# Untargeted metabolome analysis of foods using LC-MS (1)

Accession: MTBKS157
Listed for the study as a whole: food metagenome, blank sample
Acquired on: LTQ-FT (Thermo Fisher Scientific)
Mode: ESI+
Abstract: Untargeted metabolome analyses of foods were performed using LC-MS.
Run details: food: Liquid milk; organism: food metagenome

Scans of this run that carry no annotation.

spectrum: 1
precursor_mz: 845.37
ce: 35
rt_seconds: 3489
| MZ | Relative intensity |
| ---: | ---: |
| 289.235 | 678 |
| 492.306 | 2095 |
| 615.504 | 2225 |
| 753.339 | 2013 |
| 758.092 | 294 |
| 816.290 | 979 |
| 823.431 | 10000 |
| 825.069 | 8291 |
| 827.385 | 2075 |
END

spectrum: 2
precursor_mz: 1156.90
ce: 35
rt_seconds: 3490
| MZ | Relative intensity |
| ---: | ---: |
| 332.820 | 1449 |
| 392.480 | 1034 |
| 450.311 | 1129 |
| 475.279 | 2900 |
| 579.397 | 1133 |
| 764.651 | 4778 |
| 765.608 | 3311 |
| 1076.334 | 7842 |
| 1121.084 | 8721 |
| 1138.673 | 10000 |
END

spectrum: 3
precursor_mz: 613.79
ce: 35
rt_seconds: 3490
| MZ | Relative intensity |
| ---: | ---: |
| 309.037 | 3933 |
| 332.144 | 2793 |
| 457.005 | 2155 |
| 491.291 | 1863 |
| 510.056 | 2773 |
| 559.189 | 1722 |
| 571.424 | 10000 |
| 595.335 | 4116 |
END

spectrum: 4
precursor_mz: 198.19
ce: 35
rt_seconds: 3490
| MZ | Relative intensity |
| ---: | ---: |
| 68.888 | 4851 |
| 79.014 | 4207 |
| 80.994 | 4729 |
| 82.979 | 8877 |
| 93.001 | 4858 |
| 97.000 | 10000 |
| 107.060 | 7158 |
| 114.073 | 5244 |
| 121.057 | 5981 |
| 128.122 | 6255 |
END

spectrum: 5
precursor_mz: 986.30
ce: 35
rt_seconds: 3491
| MZ | Relative intensity |
| ---: | ---: |
| 577.996 | 1942 |
| 729.435 | 2327 |
| 900.923 | 2124 |
| 903.578 | 3340 |
| 908.333 | 1901 |
| 915.187 | 3464 |
| 918.651 | 4167 |
| 966.034 | 10000 |
| 968.400 | 4902 |
| 969.630 | 7168 |
END

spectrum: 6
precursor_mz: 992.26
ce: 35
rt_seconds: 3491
| MZ | Relative intensity |
| ---: | ---: |
| 549.864 | 2354 |
| 716.300 | 7905 |
| 922.049 | 4390 |
| 923.634 | 2041 |
| 938.569 | 8057 |
| 942.346 | 3877 |
| 966.297 | 2302 |
| 969.173 | 10000 |
| 969.839 | 5156 |
| 974.767 | 2042 |
END

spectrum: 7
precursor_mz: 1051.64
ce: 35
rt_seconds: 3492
| MZ | Relative intensity |
| ---: | ---: |
| 517.735 | 4944 |
| 873.713 | 5337 |
| 1035.787 | 10000 |
END

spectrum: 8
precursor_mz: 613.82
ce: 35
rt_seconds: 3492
| MZ | Relative intensity |
| ---: | ---: |
| 267.938 | 4795 |
| 322.989 | 4121 |
| 325.220 | 3096 |
| 494.039 | 3696 |
| 533.568 | 5195 |
| 567.185 | 5176 |
| 572.179 | 10000 |
| 595.504 | 9492 |
| 597.626 | 1647 |
| 601.895 | 4409 |
END

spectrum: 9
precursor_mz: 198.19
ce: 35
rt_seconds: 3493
| MZ | Relative intensity |
| ---: | ---: |
| 68.940 | 3743 |
| 81.096 | 2603 |
| 83.034 | 3000 |
| 93.104 | 4678 |
| 95.024 | 2440 |
| 96.967 | 10000 |
| 109.003 | 2808 |
| 121.131 | 5181 |
| 134.893 | 3240 |
| 157.061 | 2878 |
END

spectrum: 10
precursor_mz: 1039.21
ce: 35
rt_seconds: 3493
| MZ | Relative intensity |
| ---: | ---: |
| 830.019 | 10000 |
| 908.515 | 7773 |
| 915.181 | 5527 |
| 981.878 | 5674 |
END

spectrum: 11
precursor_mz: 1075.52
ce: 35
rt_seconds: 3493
| MZ | Relative intensity |
| ---: | ---: |
| 293.265 | 2688 |
| 478.229 | 2866 |
| 636.371 | 1599 |
| 694.166 | 5610 |
| 733.821 | 1207 |
| 799.491 | 1926 |
| 836.803 | 1599 |
| 952.546 | 10000 |
| 1058.666 | 4197 |
| 1059.375 | 1158 |
END

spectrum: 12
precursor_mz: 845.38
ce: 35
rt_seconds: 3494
| MZ | Relative intensity |
| ---: | ---: |
| 254.235 | 1259 |
| 720.909 | 1315 |
| 736.495 | 2257 |
| 746.916 | 1793 |
| 776.093 | 6553 |
| 791.060 | 1431 |
| 794.257 | 10000 |
| 818.701 | 8804 |
| 826.578 | 1438 |
| 828.039 | 4224 |
END

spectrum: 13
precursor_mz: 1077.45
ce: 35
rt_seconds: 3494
| MZ | Relative intensity |
| ---: | ---: |
| 496.217 | 1996 |
| 673.271 | 2510 |
| 699.447 | 3442 |
| 836.734 | 2192 |
| 882.813 | 3660 |
| 950.686 | 2300 |
| 956.044 | 10000 |
| 958.030 | 3604 |
| 963.484 | 854 |
| 1020.007 | 3125 |
END

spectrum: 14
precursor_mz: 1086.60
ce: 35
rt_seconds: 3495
| MZ | Relative intensity |
| ---: | ---: |
| 738.359 | 6523 |
| 884.349 | 4080 |
| 909.921 | 3218 |
| 941.402 | 4473 |
| 976.663 | 5518 |
| 1008.032 | 1991 |
| 1008.957 | 10000 |
| 1010.612 | 6006 |
END

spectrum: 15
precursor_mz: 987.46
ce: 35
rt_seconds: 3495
| MZ | Relative intensity |
| ---: | ---: |
| 709.014 | 5757 |
| 821.469 | 10000 |
| 849.890 | 3489 |
| 854.053 | 8584 |
| 860.761 | 6646 |
| 864.190 | 2976 |
| 868.823 | 4966 |
| 873.352 | 4971 |
| 918.134 | 5630 |
| 921.900 | 2688 |
END

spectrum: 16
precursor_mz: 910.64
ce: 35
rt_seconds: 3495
| MZ | Relative intensity |
| ---: | ---: |
| 418.831 | 2275 |
| 589.571 | 2281 |
| 759.503 | 1935 |
| 760.137 | 6230 |
| 780.478 | 2240 |
| 825.857 | 1958 |
| 867.975 | 7979 |
| 883.202 | 2310 |
| 889.803 | 10000 |
| 893.443 | 7100 |
END

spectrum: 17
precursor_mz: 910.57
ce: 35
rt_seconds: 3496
| MZ | Relative intensity |
| ---: | ---: |
| 544.067 | 4187 |
| 589.879 | 1769 |
| 647.810 | 5728 |
| 724.405 | 2037 |
| 754.579 | 4561 |
| 787.081 | 1605 |
| 852.596 | 2004 |
| 867.895 | 10000 |
| 874.240 | 6631 |
| 881.718 | 3418 |
END

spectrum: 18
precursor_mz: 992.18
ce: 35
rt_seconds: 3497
| MZ | Relative intensity |
| ---: | ---: |
| 682.796 | 8271 |
| 838.699 | 8848 |
| 915.013 | 10000 |
| 923.506 | 7368 |
| 937.175 | 7026 |
| 958.093 | 4136 |
| 962.165 | 3979 |
| 963.500 | 9712 |
| 972.161 | 7021 |
| 973.269 | 4934 |
END

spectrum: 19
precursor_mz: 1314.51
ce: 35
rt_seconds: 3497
| MZ | Relative intensity |
| ---: | ---: |
| 545.761 | 1063 |
| 731.554 | 1132 |
| 881.822 | 629 |
| 1151.664 | 679 |
| 1238.157 | 3057 |
| 1255.115 | 2820 |
| 1263.638 | 2957 |
| 1288.475 | 10000 |
| 1299.406 | 2690 |
| 1300.975 | 578 |
END

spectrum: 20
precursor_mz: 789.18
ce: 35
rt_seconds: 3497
| MZ | Relative intensity |
| ---: | ---: |
| 593.394 | 1478 |
| 669.381 | 1255 |
| 682.952 | 7739 |
| 717.624 | 3870 |
| 746.912 | 836 |
| 769.171 | 10000 |
| 769.984 | 2646 |
END

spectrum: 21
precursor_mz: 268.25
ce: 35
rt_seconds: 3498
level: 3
| MZ | Relative intensity |
| ---: | ---: |
| 212.054 | 10000 |
| 252.226 | 596 |
END

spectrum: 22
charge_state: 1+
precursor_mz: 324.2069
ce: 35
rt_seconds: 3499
| MZ | Relative intensity |
| ---: | ---: |
| 212.128 | 267 |
| 268.226 | 10000 |
END

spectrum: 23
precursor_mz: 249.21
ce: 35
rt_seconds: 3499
| MZ | Relative intensity |
| ---: | ---: |
| 96.982 | 228 |
| 116.861 | 428 |
| 172.903 | 10000 |
| 175.116 | 756 |
| 176.160 | 359 |
| 187.162 | 191 |
| 206.844 | 163 |
| 213.259 | 156 |
| 231.216 | 547 |
END

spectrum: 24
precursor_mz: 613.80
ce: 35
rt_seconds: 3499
| MZ | Relative intensity |
| ---: | ---: |
| 241.283 | 2261 |
| 309.121 | 1779 |
| 413.360 | 1652 |
| 482.408 | 1516 |
| 491.300 | 1616 |
| 509.149 | 1624 |
| 552.807 | 3110 |
| 595.272 | 10000 |
| 598.067 | 2180 |
| 605.530 | 5000 |
END

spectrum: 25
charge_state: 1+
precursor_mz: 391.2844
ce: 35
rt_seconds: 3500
| MZ | Relative intensity |
| ---: | ---: |
| 148.918 | 10000 |
| 149.944 | 3564 |
| 167.110 | 4014 |
| 279.132 | 2351 |
| 279.925 | 6636 |
| 335.187 | 3289 |
| 343.111 | 2556 |
| 356.874 | 5791 |
| 374.118 | 7104 |
| 374.930 | 2578 |
END

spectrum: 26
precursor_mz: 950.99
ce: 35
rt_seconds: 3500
| MZ | Relative intensity |
| ---: | ---: |
| 441.192 | 4456 |
| 492.996 | 4099 |
| 619.041 | 3262 |
| 743.619 | 858 |
| 859.471 | 3079 |
| 887.579 | 4260 |
| 909.645 | 10000 |
| 911.078 | 1982 |
| 923.270 | 1013 |
| 925.312 | 2688 |
END

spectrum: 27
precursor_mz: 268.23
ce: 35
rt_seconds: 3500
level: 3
| MZ | Relative intensity |
| ---: | ---: |
| 212.145 | 10000 |
| 252.137 | 694 |
END

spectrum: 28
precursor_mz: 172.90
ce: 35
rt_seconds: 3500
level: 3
| MZ | Relative intensity |
| ---: | ---: |
| 58.945 | 7935 |
| 116.942 | 10000 |
END

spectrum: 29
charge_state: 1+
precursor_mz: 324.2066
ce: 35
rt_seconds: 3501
| MZ | Relative intensity |
| ---: | ---: |
| 212.106 | 312 |
| 268.122 | 10000 |
END

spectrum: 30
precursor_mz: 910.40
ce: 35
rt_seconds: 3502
| MZ | Relative intensity |
| ---: | ---: |
| 304.904 | 1646 |
| 687.240 | 2947 |
| 742.179 | 2563 |
| 748.299 | 8462 |
| 753.447 | 6206 |
| 772.147 | 10000 |
| 809.728 | 4146 |
| 861.465 | 3154 |
| 877.569 | 3411 |
| 898.154 | 6313 |
END

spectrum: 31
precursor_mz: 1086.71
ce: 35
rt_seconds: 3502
| MZ | Relative intensity |
| ---: | ---: |
| 699.434 | 7808 |
| 791.700 | 8462 |
| 840.084 | 8184 |
| 1002.796 | 10000 |
END

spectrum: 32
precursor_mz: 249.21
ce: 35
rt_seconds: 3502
| MZ | Relative intensity |
| ---: | ---: |
| 116.995 | 1181 |
| 149.195 | 395 |
| 172.890 | 10000 |
| 174.820 | 440 |
| 181.155 | 272 |
| 203.163 | 303 |
| 207.152 | 413 |
| 231.092 | 1487 |
END

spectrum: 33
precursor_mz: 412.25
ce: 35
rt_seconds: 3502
| MZ | Relative intensity |
| ---: | ---: |
| 184.093 | 10000 |
| 267.099 | 124 |
| 284.305 | 261 |
| 326.230 | 170 |
| 327.048 | 146 |
| 351.254 | 160 |
| 352.222 | 367 |
| 371.686 | 114 |
| 394.368 | 8911 |
END

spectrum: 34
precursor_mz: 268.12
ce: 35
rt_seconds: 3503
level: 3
| MZ | Relative intensity |
| ---: | ---: |
| 184.144 | 146 |
| 212.108 | 10000 |
| 252.226 | 671 |
END

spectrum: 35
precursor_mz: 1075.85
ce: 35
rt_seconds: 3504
| MZ | Relative intensity |
| ---: | ---: |
| 357.292 | 2188 |
| 441.765 | 3604 |
| 743.351 | 2815 |
| 973.635 | 1304 |
| 1054.534 | 8706 |
| 1062.067 | 10000 |
END

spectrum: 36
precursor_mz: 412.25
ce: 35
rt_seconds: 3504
| MZ | Relative intensity |
| ---: | ---: |
| 184.051 | 10000 |
| 267.197 | 300 |
| 384.955 | 195 |
| 391.985 | 133 |
| 394.372 | 6465 |
END

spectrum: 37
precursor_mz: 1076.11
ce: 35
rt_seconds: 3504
| MZ | Relative intensity |
| ---: | ---: |
| 503.933 | 1737 |
| 726.049 | 2478 |
| 864.136 | 3005 |
| 1012.497 | 2125 |
| 1033.742 | 5356 |
| 1034.696 | 4177 |
| 1035.380 | 3330 |
| 1045.108 | 5898 |
| 1054.877 | 9121 |
| 1056.499 | 10000 |
END

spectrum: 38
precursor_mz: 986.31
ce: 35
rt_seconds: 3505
| MZ | Relative intensity |
| ---: | ---: |
| 792.294 | 3477 |
| 826.138 | 4028 |
| 842.276 | 3225 |
| 881.939 | 4395 |
| 918.542 | 3157 |
| 923.342 | 2659 |
| 940.597 | 2566 |
| 961.265 | 6357 |
| 965.311 | 10000 |
| 966.154 | 2336 |
END

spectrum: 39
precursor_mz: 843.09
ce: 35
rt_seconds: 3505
| MZ | Relative intensity |
| ---: | ---: |
| 444.449 | 2421 |
| 639.925 | 10000 |
| 676.817 | 2018 |
| 728.218 | 7949 |
| 730.836 | 5684 |
| 828.263 | 8872 |
| 834.244 | 3987 |
END

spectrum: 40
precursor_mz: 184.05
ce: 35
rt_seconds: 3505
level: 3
| MZ | Relative intensity |
| ---: | ---: |
| 59.992 | 782 |
| 86.047 | 10000 |
| 124.712 | 596 |
| 127.337 | 375 |
END

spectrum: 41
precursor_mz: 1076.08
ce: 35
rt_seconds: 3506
| MZ | Relative intensity |
| ---: | ---: |
| 579.083 | 1422 |
| 588.576 | 10000 |
| 711.901 | 5146 |
| 730.200 | 1240 |
| 786.044 | 1536 |
| 827.758 | 2036 |
| 865.181 | 3022 |
| 940.138 | 5317 |
| 1054.620 | 4336 |
| 1056.393 | 2761 |
END

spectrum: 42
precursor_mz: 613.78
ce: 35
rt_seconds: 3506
| MZ | Relative intensity |
| ---: | ---: |
| 290.359 | 4727 |
| 348.912 | 5508 |
| 455.096 | 5811 |
| 462.968 | 3167 |
| 492.515 | 3628 |
| 493.596 | 3940 |
| 500.213 | 3342 |
| 577.061 | 5415 |
| 582.831 | 10000 |
| 595.252 | 8315 |
END

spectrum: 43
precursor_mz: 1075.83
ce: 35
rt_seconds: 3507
| MZ | Relative intensity |
| ---: | ---: |
| 305.200 | 1968 |
| 573.271 | 5073 |
| 616.453 | 1652 |
| 670.943 | 3066 |
| 944.729 | 2515 |
| 966.142 | 5884 |
| 1002.841 | 5527 |
| 1010.444 | 3967 |
| 1016.354 | 1859 |
| 1035.762 | 10000 |
END

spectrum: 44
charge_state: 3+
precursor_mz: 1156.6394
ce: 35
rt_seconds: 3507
| MZ | Relative intensity |
| ---: | ---: |
| 1202.561 | 1140 |
| 1923.099 | 4094 |
| 1947.685 | 1715 |
| 1949.641 | 1443 |
| 1956.960 | 3008 |
| 1979.801 | 10000 |
| 1984.305 | 2203 |
| 1988.406 | 4021 |
| 1990.703 | 5244 |
| 1999.263 | 1764 |
END

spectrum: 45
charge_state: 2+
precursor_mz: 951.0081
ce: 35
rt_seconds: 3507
| MZ | Relative intensity |
| ---: | ---: |
| 971.590 | 10000 |
| 1013.333 | 3652 |
| 1027.377 | 2257 |
| 1089.649 | 3105 |
| 1169.063 | 3035 |
| 1208.932 | 4241 |
| 1227.178 | 2600 |
| 1258.900 | 4817 |
| 1745.994 | 3027 |
| 1892.110 | 2476 |
END

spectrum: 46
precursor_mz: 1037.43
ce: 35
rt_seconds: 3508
| MZ | Relative intensity |
| ---: | ---: |
| 763.179 | 1731 |
| 816.779 | 2993 |
| 883.276 | 10000 |
| 889.975 | 1334 |
| 927.720 | 1725 |
| 955.553 | 4856 |
| 964.745 | 2646 |
| 992.647 | 2734 |
| 1009.541 | 1344 |
| 1017.146 | 1357 |
END

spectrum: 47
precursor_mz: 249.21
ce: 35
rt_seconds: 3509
| MZ | Relative intensity |
| ---: | ---: |
| 114.856 | 2568 |
| 117.030 | 888 |
| 124.992 | 219 |
| 172.938 | 10000 |
| 174.963 | 762 |
| 191.138 | 267 |
| 193.102 | 419 |
| 204.967 | 159 |
| 221.164 | 199 |
| 231.136 | 1854 |
END

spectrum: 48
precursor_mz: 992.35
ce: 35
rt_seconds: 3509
| MZ | Relative intensity |
| ---: | ---: |
| 742.918 | 2671 |
| 754.108 | 4568 |
| 861.397 | 2430 |
| 862.107 | 2321 |
| 886.224 | 2128 |
| 895.916 | 5454 |
| 961.268 | 2688 |
| 970.686 | 10000 |
| 973.023 | 7930 |
| 980.283 | 6157 |
END

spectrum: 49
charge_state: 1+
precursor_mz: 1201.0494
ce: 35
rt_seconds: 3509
| MZ | Relative intensity |
| ---: | ---: |
| 491.358 | 7046 |
| 750.895 | 4307 |
| 806.031 | 8794 |
| 990.460 | 10000 |
| 1182.776 | 9229 |
END

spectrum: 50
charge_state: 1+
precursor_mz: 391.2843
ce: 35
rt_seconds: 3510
| MZ | Relative intensity |
| ---: | ---: |
| 149.055 | 10000 |
| 150.036 | 3938 |
| 166.932 | 6992 |
| 168.114 | 2454 |
| 279.332 | 2095 |
| 280.010 | 4241 |
| 357.063 | 3015 |
| 361.107 | 2727 |
| 374.325 | 3916 |
| 375.151 | 2556 |
END

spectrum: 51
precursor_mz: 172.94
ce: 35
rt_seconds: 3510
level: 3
| MZ | Relative intensity |
| ---: | ---: |
| 58.939 | 5186 |
| 114.844 | 10000 |
| 116.865 | 9531 |
END

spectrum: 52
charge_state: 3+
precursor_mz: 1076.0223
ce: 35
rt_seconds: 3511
| MZ | Relative intensity |
| ---: | ---: |
| 1260.546 | 1521 |
| 1261.497 | 2010 |
| 1865.691 | 2421 |
| 1877.473 | 3154 |
| 1931.543 | 1957 |
| 1947.314 | 1786 |
| 1985.477 | 2654 |
| 1991.709 | 6377 |
| 1993.419 | 2291 |
| 1996.363 | 10000 |
END

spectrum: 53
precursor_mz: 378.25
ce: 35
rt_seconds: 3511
| MZ | Relative intensity |
| ---: | ---: |
| 144.881 | 1932 |
| 179.135 | 2192 |
| 288.991 | 1846 |
| 330.113 | 4302 |
| 336.940 | 2244 |
| 341.930 | 2424 |
| 343.091 | 7114 |
| 347.021 | 2566 |
| 360.336 | 10000 |
| 361.281 | 6416 |
END

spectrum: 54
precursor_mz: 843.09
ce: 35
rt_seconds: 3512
| MZ | Relative intensity |
| ---: | ---: |
| 448.142 | 2333 |
| 570.333 | 5161 |
| 614.325 | 3496 |
| 685.095 | 4446 |
| 703.906 | 4231 |
| 706.911 | 3401 |
| 812.987 | 10000 |
| 824.412 | 8364 |
END

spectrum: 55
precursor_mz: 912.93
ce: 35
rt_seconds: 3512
| MZ | Relative intensity |
| ---: | ---: |
| 783.365 | 10000 |
| 791.333 | 1953 |
| 821.210 | 6904 |
| 868.446 | 903 |
END

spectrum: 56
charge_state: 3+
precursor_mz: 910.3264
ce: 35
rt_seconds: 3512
| MZ | Relative intensity |
| ---: | ---: |
| 948.060 | 3162 |
| 1950.791 | 10000 |
| 1966.588 | 9102 |
| 1975.203 | 4744 |
| 1977.625 | 4014 |
| 1984.440 | 9746 |
| 1985.088 | 7700 |
| 1991.672 | 3289 |
| 1993.881 | 8213 |
| 1997.068 | 3914 |
END

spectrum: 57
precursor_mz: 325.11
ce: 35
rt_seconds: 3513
| MZ | Relative intensity |
| ---: | ---: |
| 212.044 | 242 |
| 265.159 | 156 |
| 268.187 | 10000 |
| 269.239 | 7041 |
| 288.928 | 489 |
| 307.197 | 903 |
END

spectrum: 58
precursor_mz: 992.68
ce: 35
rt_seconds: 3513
| MZ | Relative intensity |
| ---: | ---: |
| 667.242 | 4194 |
| 704.537 | 6973 |
| 831.129 | 3582 |
| 857.306 | 9043 |
| 864.427 | 9536 |
| 879.709 | 4609 |
| 927.846 | 4355 |
| 953.868 | 2477 |
| 971.205 | 4539 |
| 973.073 | 10000 |
END

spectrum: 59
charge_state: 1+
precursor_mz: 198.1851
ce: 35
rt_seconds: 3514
| MZ | Relative intensity |
| ---: | ---: |
| 83.061 | 10000 |
| 96.930 | 4993 |
| 107.066 | 4077 |
| 111.048 | 4331 |
| 113.932 | 3257 |
| 121.001 | 6548 |
| 141.885 | 3530 |
| 156.097 | 3918 |
| 157.047 | 4717 |
| 180.155 | 3188 |
END

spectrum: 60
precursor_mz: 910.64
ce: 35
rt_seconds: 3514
| MZ | Relative intensity |
| ---: | ---: |
| 406.406 | 3586 |
| 411.465 | 2102 |
| 610.689 | 3950 |
| 683.750 | 2213 |
| 739.570 | 4829 |
| 742.695 | 2112 |
| 754.477 | 2883 |
| 795.170 | 2310 |
| 830.945 | 10000 |
| 844.549 | 1930 |
END
